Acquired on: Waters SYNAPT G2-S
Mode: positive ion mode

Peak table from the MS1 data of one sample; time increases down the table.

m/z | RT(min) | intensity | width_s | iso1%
218.8657 | 4.41 | 1.8e2 | 23 | -
237.1101 | 4.49 | 2.3e3 | 13 | -
127.0413 | 4.49 | 9.3e2 | 20 | -
179.1051 | 4.49 | 4.9e2 | 16 | -
152.9223 | 4.49 | 3.4e2 | 48 | -
192.9371 | 4.49 | 3.3e2 | 60 | -
101.9579 | 4.49 | 3.2e2 | 97 | -
192.9201 | 4.49 | 2.7e2 | 64 | -
307.0840 | 4.55 | 5.2e2 | 119 | -
261.1314 | 4.55 | 4.2e2 | 53 | -
234.9447 | 4.55 | 3.8e2 | 28 | -
225.9114 | 4.55 | 2.8e2 | 71 | -
141.0721 | 4.55 | 2.6e2 | 25 | -
158.0026 | 4.55 | 1.6e2 | 69 | -
140.9849 | 4.55 | 1.5e2 | 36 | -
217.8590 | 4.63 | 4.6e2 | 45 | -
173.9304 | 4.63 | 3.9e2 | 141 | -
367.8251 | 4.63 | 3.0e2 | 73 | -
137.9646 | 4.69 | 5.3e2 | 141 | -
697.8461 | 4.69 | 3.1e2 | 53 | -
303.8842 | 4.69 | 2.7e2 | 112 | -
144.9825 | 4.69 | 2.5e2 | 169 | -
135.0446 | 4.69 | 1.9e2 | 32 | -
181.9330 | 4.77 | 2.1e3 | 174 | -
227.8838 | 4.77 | 1.2e3 | 234 | -
172.9771 | 4.77 | 1.0e3 | 222 | -
237.9369 | 4.77 | 6.1e2 | 89 | -
172.8622 | 4.77 | 3.1e2 | 68 | -
246.8614 | 4.77 | 2.3e2 | 23 | -
396.7924 | 4.77 | 1.7e2 | 28 | -
149.9070 | 4.82 | 1.1e3 | 192 | -
266.9150 | 4.82 | 7.1e2 | 144 | -
159.9572 | 4.82 | 5.1e2 | 101 | -
210.9435 | 4.82 | 4.2e2 | 28 | -
230.8905 | 4.82 | 3.2e2 | 126 | -
145.9295 | 4.82 | 3.2e2 | 157 | -
273.8908 | 4.82 | 3.1e2 | 81 | -
139.9636 | 4.82 | 2.3e2 | 53 | -
290.8585 | 4.88 | 1.7e3 | 246 | -
270.9059 | 4.88 | 9.7e2 | 64 | -
191.9319 | 4.88 | 9.3e2 | 121 | -
102.0134 | 4.88 | 7.9e2 | 254 | -
101.9402 | 4.88 | 6.7e2 | 144 | -
188.9380 | 4.88 | 6.4e2 | 81 | -
221.1641 | 4.88 | 3.0e2 | 112 | -
104.1075 | 4.88 | 2.8e2 | 56 | -
350.8238 | 4.88 | 1.5e2 | 36 | -
101.9641 | 4.96 | 4.9e2 | 28 | -
179.9904 | 4.96 | 4.7e2 | 201 | -
698.3451 | 4.96 | 3.9e2 | 51 | -
248.9035 | 4.96 | 3.9e2 | 48 | -
217.8847 | 4.96 | 3.2e2 | 68 | -
216.9356 | 4.96 | 3.1e2 | 40 | -
195.1219 | 4.96 | 3.1e2 | 48 | -
154.9665 | 4.96 | 3.0e2 | 64 | -
138.9703 | 4.96 | 2.9e2 | 48 | -
186.1056 | 4.96 | 2.6e2 | 36 | -
251.9084 | 4.96 | 2.5e2 | 51 | -
178.1228 | 4.96 | 2.3e2 | 53 | -
408.8487 | 4.96 | 2.0e2 | 32 | -
310.9321 | 4.96 | 1.8e2 | 36 | -
104.9544 | 4.96 | 1.8e2 | 49 | -
162.9386 | 4.96 | 1.7e2 | 40 | -
142.9666 | 5.02 | 1.4e3 | 255 | -
177.1273 | 5.02 | 7.2e2 | 20 | -
234.8623 | 5.02 | 4.3e2 | 161 | -
221.0769 | 5.02 | 3.5e2 | 40 | -
253.1404 | 5.02 | 3.1e2 | 28 | -
158.9616 | 5.10 | 2.2e3 | 260 | -
140.9951 | 5.10 | 4.3e2 | 61 | -
357.8450 | 5.10 | 3.6e2 | 48 | -
288.9188 | 5.10 | 3.6e2 | 28 | -
236.1675 | 5.10 | 2.8e2 | 28 | -
288.8669 | 5.10 | 2.7e2 | 36 | -
181.9856 | 5.10 | 2.5e2 | 48 | -
153.9192 | 5.10 | 2.0e2 | 20 | -
211.9416 | 5.10 | 1.6e2 | 25 | -
229.1409 | 5.15 | 2.5e3 | 20 | -
309.9368 | 5.15 | 1.6e3 | 197 | -
184.8855 | 5.15 | 1.4e3 | 166 | -
210.1115 | 5.15 | 7.2e2 | 12 | -
214.9185 | 5.15 | 5.6e2 | 40 | -
133.9121 | 5.15 | 3.9e2 | 93 | -
119.0883 | 5.15 | 3.9e2 | 116 | -
126.9604 | 5.15 | 3.2e2 | 64 | -
193.9489 | 5.15 | 2.8e2 | 21 | -
231.9592 | 5.15 | 1.8e2 | 56 | -
161.0961 | 5.23 | 1.3e3 | 15 | -
251.9044 | 5.23 | 6.0e2 | 28 | -
133.0643 | 5.23 | 5.9e2 | 44 | -
365.1027 | 5.23 | 4.5e2 | 53 | -
237.9346 | 5.23 | 4.4e2 | 23 | -
116.9712 | 5.23 | 4.3e2 | 28 | -
196.8857 | 5.23 | 4.0e2 | 68 | -
185.8867 | 5.23 | 3.7e2 | 44 | -
292.8593 | 5.23 | 3.1e2 | 28 | -
239.9577 | 5.23 | 3.0e2 | 96 | -
104.0091 | 5.23 | 2.9e2 | 108 | -
172.8633 | 5.23 | 2.3e2 | 28 | -
140.9711 | 5.23 | 1.8e2 | 40 | -
